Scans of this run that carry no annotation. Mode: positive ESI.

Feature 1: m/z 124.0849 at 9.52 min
122.0945,1.00
121.0865,0.42
106.0629,0.42
107.0713,0.37
124.0866,0.21
120.0794,0.18
79.0535,0.17
81.0693,0.08
108.0755,0.07
116.9668,0.06

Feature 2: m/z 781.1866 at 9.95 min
781.1876,1.00
357.0681,0.03
355.0678,0.02
223.0587,0.02
361.0236,0.02
343.0121,0.02
356.0694,0.02
299.0613,0.01
300.0610,0.01
342.7693,0.01
287.0005,0.01
281.0494,0.01
430.0902,0.01
301.0587,0.01
371.1064,0.01
284.8112,0.01
225.0457,0.01
341.0180,0.01

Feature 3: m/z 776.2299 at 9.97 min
355.0677,1.00
356.0700,0.50
299.0628,0.43
359.0282,0.40
223.0629,0.38
429.0898,0.36
371.0983,0.30
341.0136,0.28
285.0099,0.23
281.0478,0.22
373.0981,0.20
357.0674,0.17
149.0426,0.16
372.1039,0.15
167.0534,0.14
225.0381,0.13
361.0291,0.13
284.8129,0.11

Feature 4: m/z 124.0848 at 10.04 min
122.0944,1.00
121.0869,0.34
107.0695,0.15
79.0525,0.13
81.0683,0.10
120.0785,0.08
124.0863,0.08
106.0641,0.08
108.0744,0.06
80.0457,0.05
93.0702,0.05

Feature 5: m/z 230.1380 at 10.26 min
148.0848,1.00
230.1392,0.70
107.0582,0.13
149.0885,0.09
118.9652,0.09
150.0661,0.08
172.0828,0.07
129.9701,0.05

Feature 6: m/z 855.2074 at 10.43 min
855.2076,1.00
356.0670,0.26
357.0657,0.20
355.0670,0.18
223.0606,0.11
300.0627,0.09
372.1000,0.07
430.0854,0.07
431.0845,0.07
358.0630,0.07
299.0615,0.07
359.0255,0.06
371.0981,0.06
360.0216,0.05
281.0461,0.05
429.0879,0.05
373.0999,0.04
285.0045,0.04

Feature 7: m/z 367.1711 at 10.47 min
181.0821,1.00
123.0403,0.74
121.0982,0.70
209.0765,0.67
365.1964,0.67
97.0617,0.62
221.1136,0.60
307.1507,0.55
88.0754,0.54
80.9447,0.51
109.0989,0.49
305.1669,0.48
251.1267,0.47
193.0839,0.44
223.0917,0.43

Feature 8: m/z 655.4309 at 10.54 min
655.4354,1.00
460.2946,0.66
445.2743,0.24
461.2965,0.21
446.2724,0.06
417.2348,0.05
462.3044,0.04
123.0430,0.03
478.3085,0.03
428.2250,0.02
255.1343,0.02
228.1474,0.02
418.2245,0.02
203.1034,0.02
443.2931,0.02

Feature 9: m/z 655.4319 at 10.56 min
655.4354,1.00
460.2951,0.63
461.2963,0.23
445.2706,0.11
462.3075,0.06
446.2683,0.06
653.3467,0.04
478.2948,0.03
255.1358,0.03
299.0918,0.03
653.4189,0.03
353.1531,0.03
367.1714,0.03
447.2796,0.03

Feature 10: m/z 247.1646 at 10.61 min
124.0850,1.00
148.0864,0.21
135.9677,0.11
165.1114,0.10
125.0904,0.08
230.8886,0.08
117.9577,0.07
107.0588,0.07
204.8624,0.06
240.8726,0.05
176.8568,0.04
222.8742,0.04
124.1185,0.03
229.8918,0.03
211.8841,0.03
133.9756,0.03

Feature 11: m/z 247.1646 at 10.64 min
124.0854,1.00
148.0842,0.22
165.1128,0.12
212.8766,0.09
149.0880,0.09
135.9679,0.08
125.0876,0.08
107.0570,0.06
230.8859,0.06
229.8882,0.05
145.9621,0.05
128.9609,0.05
204.8615,0.05
133.9723,0.04
233.8712,0.04
116.9512,0.04
165.9735,0.04
153.9788,0.04

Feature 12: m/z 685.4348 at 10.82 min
685.4353,1.00
115.9623,0.08
190.8988,0.08
683.4345,0.07
325.1607,0.06
683.6199,0.06
197.0801,0.06
281.1327,0.05

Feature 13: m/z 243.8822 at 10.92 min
124.0852,1.00
148.0855,0.30
133.9738,0.29
143.9688,0.21
115.9631,0.15
165.1072,0.09
117.9773,0.09
135.9701,0.08
74.9371,0.08
210.8826,0.08
161.9711,0.06
202.8723,0.06
228.8966,0.05
230.8857,0.05
117.9578,0.05
189.1123,0.05
194.8669,0.05

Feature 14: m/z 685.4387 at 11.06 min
685.4385,1.00
683.6221,0.06
159.0343,0.05
683.5450,0.05
123.0398,0.04
177.0909,0.04
237.1046,0.04
437.1864,0.04
226.9448,0.04
683.4299,0.04

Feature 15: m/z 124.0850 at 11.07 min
122.0955,1.00
121.0866,0.33
106.0637,0.30
124.0842,0.20
79.0532,0.17
107.0689,0.15
120.0780,0.09
83.0605,0.06
105.0454,0.06
57.9340,0.05

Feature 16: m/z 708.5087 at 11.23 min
551.3290,1.00
607.3880,0.89
495.2660,0.82
663.4531,0.74
608.3928,0.47
664.4564,0.39
552.3340,0.31
665.4562,0.18
496.2679,0.14
439.2078,0.11
216.9221,0.11
609.3945,0.10
553.3416,0.07
497.2721,0.07
371.1658,0.06
226.9479,0.06
158.9647,0.05
90.9738,0.05

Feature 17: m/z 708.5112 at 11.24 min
551.3297,1.00
607.3920,0.79
495.2649,0.61
663.4553,0.57
664.4563,0.29
552.3269,0.29
608.3932,0.23
496.2668,0.17
609.3975,0.09
439.2021,0.08
665.4608,0.08
181.0772,0.05
158.9668,0.05
705.4843,0.04
64.9776,0.04
553.3387,0.04
497.2704,0.04
610.4063,0.03

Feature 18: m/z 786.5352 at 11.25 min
124.0852,1.00
607.3876,0.44
122.0937,0.41
551.3307,0.36
663.4536,0.35
495.2662,0.30
664.4536,0.20
496.2729,0.15
552.3293,0.11
608.3902,0.11
125.0895,0.10
216.9181,0.06
783.1804,0.05
665.4673,0.05
200.9492,0.05
226.9457,0.04
218.9192,0.03
439.1875,0.03

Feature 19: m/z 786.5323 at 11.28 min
124.0849,1.00
607.3925,0.38
663.4553,0.38
551.3278,0.36
495.2643,0.35
122.0945,0.28
608.3920,0.26
664.4531,0.17
226.9495,0.11
216.9220,0.09
552.3250,0.09
496.2649,0.09
123.0396,0.08
184.8880,0.07
158.9662,0.07
783.6587,0.06
783.1743,0.06
219.0621,0.06

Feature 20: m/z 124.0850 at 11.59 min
122.0948,1.00
121.0870,0.29
107.0697,0.20
106.0633,0.19
124.0826,0.17
79.0524,0.12
120.0807,0.10
81.0676,0.05
80.0467,0.05
78.0415,0.04
92.0486,0.04
66.0450,0.03

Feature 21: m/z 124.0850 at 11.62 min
122.0938,1.00
107.0708,0.51
121.0862,0.50
106.0637,0.24
124.0853,0.23
79.0535,0.18
120.0767,0.15
95.0473,0.14
105.0436,0.12
77.0351,0.05
64.9253,0.05

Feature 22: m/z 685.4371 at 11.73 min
685.4388,1.00
158.9628,0.04
226.9511,0.03
90.9754,0.03
683.6331,0.03
205.0432,0.02
683.3466,0.02
683.4247,0.02
223.0933,0.02
175.0320,0.02
162.9953,0.02
200.9466,0.02
184.8869,0.02

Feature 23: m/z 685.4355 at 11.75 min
685.4356,1.00
226.9500,0.06
158.9624,0.05
216.9218,0.03
243.9364,0.03
315.1927,0.03
197.0775,0.03
90.9761,0.02
683.6128,0.02
683.5396,0.02
191.0273,0.02
309.0284,0.02
323.1458,0.02
295.1519,0.02
177.0892,0.02
337.1622,0.02
174.9375,0.02

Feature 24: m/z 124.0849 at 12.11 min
122.0945,1.00
121.0866,0.34
106.0632,0.27
107.0703,0.22
79.0531,0.12
120.0785,0.07
124.0835,0.07
77.0373,0.06
108.0749,0.03
105.0432,0.03
81.0689,0.02
92.0485,0.02

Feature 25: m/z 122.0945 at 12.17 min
122.0941,1.00
106.0633,0.28
107.0707,0.27
79.0528,0.16
120.0790,0.09
105.0430,0.07
77.0372,0.05
81.0679,0.04
95.0473,0.03
94.0630,0.02
80.0569,0.01
108.0747,0.01
78.0432,0.01
105.0676,0.01
66.0441,0.01
104.0491,0.01

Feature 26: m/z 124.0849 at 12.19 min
122.0941,1.00
121.0867,0.35
107.0707,0.25
106.0625,0.20
116.9703,0.18
101.9469,0.16
120.0786,0.13
79.0533,0.12
57.9358,0.07
77.0377,0.06
94.0645,0.05
59.9309,0.05
105.0427,0.04
83.0595,0.04
98.9591,0.03
124.0825,0.03
81.0651,0.03
103.0537,0.03

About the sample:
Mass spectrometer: maXis
Sample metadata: run type: blank
MassIVE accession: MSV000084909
